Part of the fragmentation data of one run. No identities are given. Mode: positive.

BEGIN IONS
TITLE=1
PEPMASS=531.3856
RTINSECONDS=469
531.3866 100
362.2236 4
336.8557 4
329.0320 4
321.2469 6
315.2327 5
292.2402 6
139.0393 4
90.9766 4
80.9490 4
END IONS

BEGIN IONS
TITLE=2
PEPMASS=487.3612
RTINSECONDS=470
487.3588 100
485.3438 4
421.7668 3
365.1539 3
329.1990 3
327.2244 4
232.9304 3
221.1511 3
212.1428 3
188.9344 3
END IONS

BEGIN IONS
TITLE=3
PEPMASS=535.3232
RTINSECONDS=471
535.3234 100
532.3848 13
405.8593 10
405.1989 10
359.1882 11
343.2236 13
325.2103 11
231.0955 9
225.0495 10
221.1511 11
END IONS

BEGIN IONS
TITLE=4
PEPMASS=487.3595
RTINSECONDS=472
487.3602 100
485.3524 11
452.6697 10
446.7722 11
373.2629 12
257.1221 10
200.9423 10
195.0434 11
194.9379 17
149.1505 13
END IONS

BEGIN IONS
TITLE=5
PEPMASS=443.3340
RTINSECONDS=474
443.3323 100
374.2505 7
374.1967 7
324.1180 7
316.1511 7
303.1837 12
285.1748 6
262.0768 7
244.1387 7
95.0833 7
END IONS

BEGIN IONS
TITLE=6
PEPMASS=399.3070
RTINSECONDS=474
399.3081 100
303.1883 5
287.0911 4
166.0746 4
159.0068 4
139.1191 4
138.0590 4
137.9632 4
133.9811 4
62.0862 4
END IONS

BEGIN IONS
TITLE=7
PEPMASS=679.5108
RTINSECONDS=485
677.7482 5
677.4778 70
378.3335 11
373.2269 7
353.2701 5
352.2549 27
351.2498 100
350.2735 5
349.2661 10
305.2459 7
END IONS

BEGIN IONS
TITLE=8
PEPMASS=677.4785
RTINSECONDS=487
677.4810 32
378.3346 5
353.2592 4
352.2555 12
351.2505 100
350.2729 6
349.2722 4
347.2548 5
339.2151 5
305.2443 12
END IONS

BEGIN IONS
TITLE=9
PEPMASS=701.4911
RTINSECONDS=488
644.0487 13
644.0088 13
591.1431 15
419.2720 12
374.2322 20
373.2331 89
371.2578 14
328.2321 23
327.2284 100
90.9767 17
END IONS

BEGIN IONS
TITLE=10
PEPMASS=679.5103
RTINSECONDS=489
677.4742 22
378.3351 10
359.2800 6
353.2636 23
352.2536 24
351.2512 100
339.2190 10
331.2281 7
306.2434 7
305.2454 20
END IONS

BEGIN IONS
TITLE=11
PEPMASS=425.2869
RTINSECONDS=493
425.2854 100
359.2149 9
339.2389 10
301.1461 10
209.1311 9
147.0558 10
146.9520 9
109.0281 9
97.9934 11
97.1021 12
END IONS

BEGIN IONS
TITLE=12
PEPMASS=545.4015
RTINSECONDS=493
545.4008 100
528.4821 7
406.0320 6
366.2491 6
327.2247 7
307.2061 5
277.2206 5
243.2110 5
229.1628 5
121.0271 5
END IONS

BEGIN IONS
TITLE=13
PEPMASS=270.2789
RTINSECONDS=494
258.1974 100
215.1430 49
201.1625 34
188.1194 24
173.0947 29
169.1000 21
163.1121 22
135.0820 26
121.1008 22
111.0790 25
END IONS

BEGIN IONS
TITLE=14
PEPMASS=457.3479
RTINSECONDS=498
457.3497 100
439.3618 4
379.1773 6
340.8551 5
315.1536 5
283.2590 10
231.0290 5
196.1164 6
148.0503 5
107.0835 4
END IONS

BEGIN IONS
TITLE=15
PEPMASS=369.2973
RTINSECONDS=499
369.2977 100
328.2288 20
327.2281 47
325.3309 11
324.3254 19
312.3876 6
301.1700 6
176.9923 6
168.0041 6
106.0432 7
END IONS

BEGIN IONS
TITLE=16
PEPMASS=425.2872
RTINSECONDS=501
425.2862 100
396.1787 8
371.2227 8
227.0724 8
221.7961 10
220.9384 8
181.0367 8
163.1519 8
159.0019 9
137.0565 8
END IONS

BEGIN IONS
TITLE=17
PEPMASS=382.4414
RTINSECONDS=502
382.4412 100
366.2413 3
242.2922 3
215.2614 3
214.2535 15
174.9921 4
149.1068 3
130.9997 3
114.9514 3
107.0918 3
END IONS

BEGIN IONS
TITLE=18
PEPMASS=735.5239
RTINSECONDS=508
735.5221 100
650.7350 10
584.4296 8
426.2405 8
373.2407 8
312.0784 8
299.3099 7
243.8747 7
185.0744 7
107.9678 8
END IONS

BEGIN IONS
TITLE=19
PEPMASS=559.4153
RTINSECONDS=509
559.4169 100
354.2364 10
321.2791 10
301.1333 11
296.9897 10
256.2559 12
240.9192 16
236.1513 10
189.0083 10
164.9341 10
END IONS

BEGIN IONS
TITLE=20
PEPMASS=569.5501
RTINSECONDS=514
569.5491 100
551.5347 15
331.3140 10
318.2672 9
317.2622 22
313.2983 14
145.1108 7
117.0761 10
113.0818 10
99.0629 13
END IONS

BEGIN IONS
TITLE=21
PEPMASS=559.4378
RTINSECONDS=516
559.4366 100
499.3735 3
303.2265 3
302.2646 2
302.2238 20
301.2216 65
287.0772 2
273.1353 3
271.9735 3
245.8367 3
END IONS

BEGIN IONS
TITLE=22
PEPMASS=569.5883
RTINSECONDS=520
569.5878 100
552.5785 7
551.5717 11
331.3346 9
318.2838 8
317.2806 19
313.3267 6
131.1013 7
113.0902 7
99.0714 7
END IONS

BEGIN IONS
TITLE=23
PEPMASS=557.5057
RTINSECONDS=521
302.2452 26
301.2408 100
END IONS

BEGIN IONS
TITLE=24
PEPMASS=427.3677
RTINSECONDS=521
427.3680 100
425.5156 4
425.3098 4
424.5139 6
399.2425 3
388.3001 3
227.1395 4
222.8042 3
175.1658 3
163.0183 6
END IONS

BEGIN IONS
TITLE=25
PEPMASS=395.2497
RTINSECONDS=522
189.0163 36
187.0160 43
185.0235 37
185.0006 42
181.0629 35
175.0017 100
173.0224 48
167.0484 42
159.0076 53
116.9869 35
END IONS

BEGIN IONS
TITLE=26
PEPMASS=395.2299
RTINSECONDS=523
349.2390 42
199.0099 42
191.0042 41
189.0078 78
184.9897 45
174.9941 75
173.0125 53
170.9986 100
131.0041 43
116.9745 55
END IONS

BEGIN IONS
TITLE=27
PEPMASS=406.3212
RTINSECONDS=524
406.3257 21
387.2758 7
361.3198 25
360.3628 12
360.3157 100
240.8159 6
184.8844 6
156.9982 10
153.0105 7
152.9835 7
END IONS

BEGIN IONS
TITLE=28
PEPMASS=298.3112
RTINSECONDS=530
298.3080 100
256.2576 17
212.9834 12
211.1365 12
159.1422 12
145.9968 12
130.1237 13
109.0550 13
100.0844 14
89.0604 12
END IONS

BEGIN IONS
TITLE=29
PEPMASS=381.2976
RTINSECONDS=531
381.2970 100
338.3409 56
303.3063 44
253.8591 26
214.2537 35
213.1488 30
149.1344 27
116.9700 27
95.0872 33
81.0707 31
END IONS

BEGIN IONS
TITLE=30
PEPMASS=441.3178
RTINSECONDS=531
441.3193 100
402.2978 10
395.3000 10
376.1760 11
351.1790 12
341.2372 10
329.2379 11
302.1299 12
215.0132 10
168.0067 13
END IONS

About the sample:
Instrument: maXis
Run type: blank
Method: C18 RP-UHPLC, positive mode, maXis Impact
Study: Breast Milk metabolomics - Solvent Screen
MassIVE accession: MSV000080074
